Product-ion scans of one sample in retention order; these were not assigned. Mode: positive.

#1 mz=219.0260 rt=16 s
strong (>30%): 109.075
medium (5-30%): 95.060 107.060 110.079 121.075 122.082 123.090 133.076 135.091 138.078 139.086 151.085 163.084 181.097 199.107 200.128 217.117
weak (<5%): 110.058 114.101 120.068 128.107 136.096 137.073 140.105 143.036 145.071 153.104 159.086 164.090 174.113 177.101 182.097

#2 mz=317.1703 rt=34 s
strong (>30%): 110.059 121.065 133.074 135.090 136.039 145.074 147.091 149.106 159.090 161.106 165.102 175.087 175.123 177.100 181.134 187.087 189.101 190.106 191.117 203.117 209.126 213.104 217.132 220.061 221.128 225.086 231.111 233.127 239.137 245.128 253.190 263.140 281.150 299.160 315.146 315.190

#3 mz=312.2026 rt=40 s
strong (>30%): 163.122 180.088
medium (5-30%): 121.074 133.076 135.091 137.070 145.075 147.091 148.086 149.070 149.106 161.107 163.086 164.071 164.125 165.101 175.122 181.092 187.122 192.065 205.138 210.075 217.132 218.128 222.170 235.143 246.124 252.089 253.154 274.118 277.118 292.130 293.145 295.168 310.138 310.170

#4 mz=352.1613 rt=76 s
strong (>30%): 146.060 148.075 178.050 191.082 275.102 289.081 307.092 318.107 336.117
medium (5-30%): 114.101 149.077 166.085 175.087 189.069 189.100 190.077 190.096 203.083 205.095 207.109 209.091 217.098 231.115 233.091 234.088 235.106 261.087 268.141 292.135 308.095 315.132 333.146 337.125 350.171 350.206 352.164

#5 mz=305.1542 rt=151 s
strong (>30%): 123.043 139.121 213.103 219.076 219.113 259.144 303.173 305.150
medium (5-30%): 112.112 135.091 147.091 149.107 159.090 163.119 174.106 175.090 175.125 177.067 185.106 188.103 191.116 200.092 203.081 203.120 205.096 222.114 243.114 245.128 246.161 255.113 260.150 269.126 287.141 289.155 291.135 303.135

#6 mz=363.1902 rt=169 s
strong (>30%): 361.180 363.192
medium (5-30%): 127.037 137.108 147.090 159.087 161.070 163.084 163.118 165.103 168.079 179.120 182.097 186.092 187.085 196.074 203.082 204.098 205.097 215.137 217.098 222.087 225.098 231.111 235.111 251.118 254.076 262.113 271.106 277.123 284.088 285.159 327.134 345.139 345.183 347.160

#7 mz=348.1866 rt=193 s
strong (>30%): 123.043 222.112
medium (5-30%): 112.112 124.046 137.059 165.054 223.115 293.186
weak (<5%): 129.138 294.189

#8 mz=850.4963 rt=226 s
strong (>30%): 850.495

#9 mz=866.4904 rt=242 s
strong (>30%): 866.491

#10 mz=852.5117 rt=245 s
strong (>30%): 852.513
weak (<5%): 850.496

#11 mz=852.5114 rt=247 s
strong (>30%): 852.512

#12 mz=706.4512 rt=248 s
strong (>30%): 706.453
medium (5-30%): 704.436
weak (<5%): 704.318

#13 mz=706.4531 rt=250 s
strong (>30%): 706.453

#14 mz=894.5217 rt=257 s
strong (>30%): 894.521
weak (<5%): 892.505

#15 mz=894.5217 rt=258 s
strong (>30%): 894.521
weak (<5%): 894.345

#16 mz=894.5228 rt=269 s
strong (>30%): 894.523
weak (<5%): 892.492

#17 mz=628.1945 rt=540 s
strong (>30%): 223.063 285.009 299.061 355.071 356.071
medium (5-30%): 149.043 167.053 224.063 225.043 266.998 281.050 286.010 297.083 300.061 301.058 341.018 357.068 359.029 360.028 361.027 371.100 372.101 429.088 430.091
weak (<5%): 73.047 91.056 207.029 226.041 267.994 282.051 283.046 287.008 303.019 358.066 373.088 625.041

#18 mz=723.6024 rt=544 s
strong (>30%): 723.603
weak (<5%): 723.499

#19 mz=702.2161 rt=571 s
strong (>30%): 223.063 285.009 299.062 355.071 356.071 359.030
medium (5-30%): 73.046 91.057 149.043 167.054 224.060 225.043 239.090 267.001 281.051 286.009 297.081 300.063 301.061 341.018 357.069 360.032 361.021 365.102 371.103 372.111 373.085 384.327 429.089 430.084
weak (<5%): 445.123

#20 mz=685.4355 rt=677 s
strong (>30%): 685.437
weak (<5%): 174.012

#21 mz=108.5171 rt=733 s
strong (>30%): 57.937 97.009 99.947 101.948
medium (5-30%): 72.937 73.930 74.937 88.005 98.962 102.956 106.011

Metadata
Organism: Solanum tuberosum
Acquired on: maXis
Study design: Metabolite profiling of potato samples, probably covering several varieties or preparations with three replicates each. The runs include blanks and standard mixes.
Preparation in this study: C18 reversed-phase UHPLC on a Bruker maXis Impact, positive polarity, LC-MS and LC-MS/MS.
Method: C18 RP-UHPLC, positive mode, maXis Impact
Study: Food potato 2018
Tags: Food, potato
